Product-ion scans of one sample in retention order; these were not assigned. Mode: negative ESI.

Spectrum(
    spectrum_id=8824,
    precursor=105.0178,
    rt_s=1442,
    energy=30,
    mass=[59.012, 72.992, 75.007, 78.924, 105.018],
    rel=[13, 64, 13, 3, 100]
)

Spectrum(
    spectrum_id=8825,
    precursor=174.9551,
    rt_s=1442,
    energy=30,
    mass=[58.063, 64.067, 72.992, 75.007, 100.008, 101.004, 103.919, 117.035, 118.965, 130.943, 145.029, 146.026, 146.959],
    rel=[1, 1, 16, 8, 18, 42, 3, 4, 7, 12, 18, 25, 100]
)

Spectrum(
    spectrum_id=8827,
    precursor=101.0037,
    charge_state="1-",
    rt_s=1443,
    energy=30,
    mass=[55.002, 72.902, 83.106, 101.004],
    rel=[6, 6, 7, 100]
)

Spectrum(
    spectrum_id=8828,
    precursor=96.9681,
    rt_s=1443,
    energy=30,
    mass=[61.092, 78.957, 79.955],
    rel=[2, 100, 10]
)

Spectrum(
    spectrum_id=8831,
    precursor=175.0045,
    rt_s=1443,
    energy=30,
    mass=[65.077, 65.970, 72.992, 75.007, 100.008, 101.004, 103.919, 117.035, 118.965, 130.018, 130.943, 132.034, 145.028, 146.026, 146.959],
    rel=[1, 1, 16, 9, 22, 41, 2, 4, 7, 2, 13, 2, 17, 34, 100]
)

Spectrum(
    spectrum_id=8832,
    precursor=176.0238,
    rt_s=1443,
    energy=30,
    mass=[72.992, 75.007, 78.957, 92.994, 100.007, 101.004, 113.001, 117.035, 118.965, 130.018, 131.015, 132.034, 133.029, 145.029, 146.026, 146.959, 147.963, 158.925, 174.009],
    rel=[8, 6, 6, 2, 31, 100, 2, 3, 6, 3, 8, 4, 11, 11, 79, 39, 3, 5, 6]
)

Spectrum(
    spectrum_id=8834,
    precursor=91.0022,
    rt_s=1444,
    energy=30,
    mass=[57.311, 72.992, 75.734, 84.694, 89.348],
    rel=[73, 100, 71, 80, 84]
)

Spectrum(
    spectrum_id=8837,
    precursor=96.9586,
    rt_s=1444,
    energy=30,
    mass=[68.939, 78.957, 79.956, 96.958],
    rel=[1, 44, 5, 100]
)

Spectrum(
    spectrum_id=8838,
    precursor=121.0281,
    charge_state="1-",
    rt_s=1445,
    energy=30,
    mass=[65.821, 98.710, 121.028],
    rel=[5, 5, 100]
)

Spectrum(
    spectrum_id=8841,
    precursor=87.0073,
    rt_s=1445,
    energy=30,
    mass=[59.302, 75.222, 87.007],
    rel=[27, 27, 100]
)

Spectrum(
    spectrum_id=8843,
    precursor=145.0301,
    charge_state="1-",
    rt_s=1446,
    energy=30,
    mass=[54.037, 87.024, 101.004, 124.963, 145.030],
    rel=[7, 18, 17, 8, 100]
)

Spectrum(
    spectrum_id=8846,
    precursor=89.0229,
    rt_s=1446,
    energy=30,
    mass=[59.012, 72.969, 82.531, 89.023],
    rel=[8, 6, 7, 100]
)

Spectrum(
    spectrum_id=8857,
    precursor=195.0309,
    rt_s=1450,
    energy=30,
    mass=[61.009, 89.003, 92.927, 116.998, 130.991, 158.845, 160.840, 162.838, 190.999, 193.015],
    rel=[2, 4, 1, 1, 4, 2, 100, 1, 1, 2]
)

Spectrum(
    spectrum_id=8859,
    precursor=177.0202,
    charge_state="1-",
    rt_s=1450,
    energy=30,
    mass=[50.078, 57.997, 75.007, 78.957, 90.932, 92.995, 100.008, 101.004, 103.136, 113.001, 116.999, 131.015, 132.034, 133.029, 141.867, 146.026, 158.925, 159.877, 174.009, 175.004, 177.020],
    rel=[1, 1, 2, 12, 1, 3, 11, 100, 1, 2, 1, 7, 3, 16, 10, 32, 4, 1, 2, 18, 8]
)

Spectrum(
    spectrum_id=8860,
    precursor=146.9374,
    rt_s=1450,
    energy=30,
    mass=[50.887, 63.371, 97.891, 102.947, 105.217, 106.558, 109.256, 127.181, 144.077],
    rel=[71, 88, 80, 100, 85, 85, 82, 83, 87]
)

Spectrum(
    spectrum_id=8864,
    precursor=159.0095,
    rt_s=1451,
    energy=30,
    mass=[71.979, 97.064, 100.007, 101.004, 102.987, 115.019, 130.983, 136.044, 159.010],
    rel=[2, 1, 7, 19, 1, 2, 4, 1, 100]
)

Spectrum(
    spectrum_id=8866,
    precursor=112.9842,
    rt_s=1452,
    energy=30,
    mass=[68.994, 71.244, 93.530, 112.985],
    rel=[100, 2, 1, 4]
)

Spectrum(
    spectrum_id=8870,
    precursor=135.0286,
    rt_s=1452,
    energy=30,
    mass=[67.530, 72.969, 78.749, 104.428, 110.301, 120.123, 121.285],
    rel=[61, 100, 65, 74, 67, 71, 77]
)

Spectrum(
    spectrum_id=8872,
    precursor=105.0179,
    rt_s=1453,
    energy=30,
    mass=[59.012, 72.093, 72.992, 75.007, 105.018],
    rel=[12, 3, 56, 13, 100]
)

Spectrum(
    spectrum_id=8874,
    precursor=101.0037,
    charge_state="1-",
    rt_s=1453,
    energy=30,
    mass=[67.774, 71.697, 91.306, 98.636, 101.004],
    rel=[10, 25, 10, 10, 100]
)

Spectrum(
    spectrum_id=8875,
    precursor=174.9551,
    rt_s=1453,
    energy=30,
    mass=[72.992, 75.007, 100.008, 101.004, 103.919, 117.035, 118.965, 130.017, 131.015, 145.028, 146.026, 146.959],
    rel=[19, 7, 21, 47, 2, 3, 10, 3, 8, 18, 29, 100]
)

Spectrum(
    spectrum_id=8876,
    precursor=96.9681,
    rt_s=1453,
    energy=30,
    mass=[78.957, 79.956, 80.975],
    rel=[100, 9, 2]
)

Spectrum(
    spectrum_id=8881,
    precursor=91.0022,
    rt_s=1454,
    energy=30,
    mass=[54.432, 55.861, 66.792, 66.892, 72.539, 72.992, 85.731],
    rel=[55, 62, 56, 55, 88, 100, 59]
)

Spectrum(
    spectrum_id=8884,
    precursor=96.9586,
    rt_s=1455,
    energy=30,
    mass=[78.957, 79.956, 96.958],
    rel=[42, 4, 100]
)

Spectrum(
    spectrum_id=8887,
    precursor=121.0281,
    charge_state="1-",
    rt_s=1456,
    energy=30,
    mass=[57.987, 60.922, 106.058, 121.028],
    rel=[5, 6, 6, 100]
)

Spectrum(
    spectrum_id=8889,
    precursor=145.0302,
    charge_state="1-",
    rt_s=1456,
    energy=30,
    mass=[54.722, 72.698, 84.295, 85.798, 87.024, 97.530, 99.604, 101.004, 145.030],
    rel=[7, 6, 7, 6, 19, 7, 7, 22, 100]
)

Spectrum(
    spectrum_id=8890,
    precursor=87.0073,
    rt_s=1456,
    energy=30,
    mass=[51.249, 56.648, 61.910, 74.536, 87.007],
    rel=[26, 25, 23, 23, 100]
)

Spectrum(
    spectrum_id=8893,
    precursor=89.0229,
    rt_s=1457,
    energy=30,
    mass=[59.012, 60.992, 72.992, 89.023],
    rel=[8, 15, 9, 100]
)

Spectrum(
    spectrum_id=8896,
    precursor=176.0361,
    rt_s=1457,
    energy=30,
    mass=[56.983, 72.992, 75.007, 78.957, 87.024, 100.008, 101.004, 113.001, 117.035, 118.965, 130.018, 131.015, 132.034, 133.031, 145.030, 146.026, 146.961, 147.963, 158.925, 174.009, 176.034],
    rel=[1, 5, 5, 8, 2, 30, 100, 2, 3, 3, 3, 7, 5, 13, 7, 71, 15, 3, 5, 6, 12]
)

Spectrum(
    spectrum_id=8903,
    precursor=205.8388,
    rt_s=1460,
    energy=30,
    mass=[72.992, 75.007, 101.004, 103.919, 117.034, 125.872, 130.018, 131.014, 157.862, 159.006, 160.840, 161.849, 162.982, 176.036, 176.140, 176.970, 202.930, 205.837],
    rel=[8, 8, 15, 6, 11, 78, 6, 18, 100, 15, 30, 37, 12, 10, 5, 13, 5, 5]
)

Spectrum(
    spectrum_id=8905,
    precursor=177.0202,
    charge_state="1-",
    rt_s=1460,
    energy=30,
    mass=[57.997, 62.069, 75.007, 78.957, 90.933, 92.995, 100.008, 101.003, 102.008, 113.001, 119.015, 130.018, 131.015, 132.034, 133.031, 134.026, 141.867, 146.026, 156.950, 158.925, 159.877, 165.062, 174.009, 175.004, 177.019],
    rel=[2, 1, 2, 11, 1, 3, 13, 100, 1, 2, 2, 2, 6, 2, 15, 2, 10, 33, 1, 4, 2, 2, 2, 16, 8]
)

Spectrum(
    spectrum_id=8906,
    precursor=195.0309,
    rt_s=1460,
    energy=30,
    mass=[61.009, 75.007, 89.003, 92.927, 130.991, 158.845, 160.840, 162.838, 191.001, 193.015],
    rel=[1, 1, 3, 2, 3, 1, 100, 1, 1, 3]
)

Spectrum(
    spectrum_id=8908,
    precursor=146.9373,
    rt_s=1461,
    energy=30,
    mass=[56.054, 59.074, 59.395, 71.256, 74.908],
    rel=[43, 46, 44, 100, 50]
)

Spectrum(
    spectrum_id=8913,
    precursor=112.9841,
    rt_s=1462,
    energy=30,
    mass=[68.994, 71.982, 72.976, 76.008, 112.984],
    rel=[100, 3, 1, 1, 5]
)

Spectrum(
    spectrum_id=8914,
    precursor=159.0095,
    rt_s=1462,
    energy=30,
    mass=[62.987, 93.901, 97.064, 100.007, 101.004, 102.987, 115.019, 130.982, 141.867, 159.010],
    rel=[1, 1, 1, 6, 16, 1, 1, 5, 1, 100]
)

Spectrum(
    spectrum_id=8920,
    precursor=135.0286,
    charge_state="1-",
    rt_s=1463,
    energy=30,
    mass=[63.732, 69.664, 75.007, 96.323, 113.235, 128.536, 131.321, 135.028],
    rel=[38, 40, 100, 38, 40, 38, 40, 49]
)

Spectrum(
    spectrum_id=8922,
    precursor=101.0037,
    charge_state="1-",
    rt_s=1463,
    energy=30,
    mass=[54.918, 60.038, 101.004],
    rel=[7, 7, 100]
)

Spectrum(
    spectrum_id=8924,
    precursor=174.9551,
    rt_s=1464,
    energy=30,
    mass=[51.048, 72.992, 75.007, 87.024, 100.008, 101.004, 103.919, 117.035, 118.965, 130.019, 130.943, 139.918, 145.028, 146.026, 146.959],
    rel=[1, 18, 7, 2, 22, 41, 3, 5, 7, 3, 16, 2, 20, 26, 100]
)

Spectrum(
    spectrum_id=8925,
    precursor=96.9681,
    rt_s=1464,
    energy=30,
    mass=[71.912, 78.957, 79.956],
    rel=[2, 100, 11]
)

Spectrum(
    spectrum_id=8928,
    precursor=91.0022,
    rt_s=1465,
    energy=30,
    mass=[55.463, 61.325, 63.876, 71.694, 72.992, 87.935],
    rel=[50, 56, 50, 100, 74, 52]
)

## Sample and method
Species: Homo sapiens
Acquired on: Agilent 6545 QTOF
Study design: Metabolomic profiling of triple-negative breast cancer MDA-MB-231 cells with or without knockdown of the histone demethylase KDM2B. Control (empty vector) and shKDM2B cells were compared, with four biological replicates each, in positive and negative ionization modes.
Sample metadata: strain: MDA-MB-231; genotype: KDM2B knockdown (shKDM2B); material: breast cancer cells; extract: 80% methanol; chromatography: Reversed phase; Agilent InfityLab Poroshell 120 SB-C18 (100 x 2.1mm, 2.7um)
Dataset: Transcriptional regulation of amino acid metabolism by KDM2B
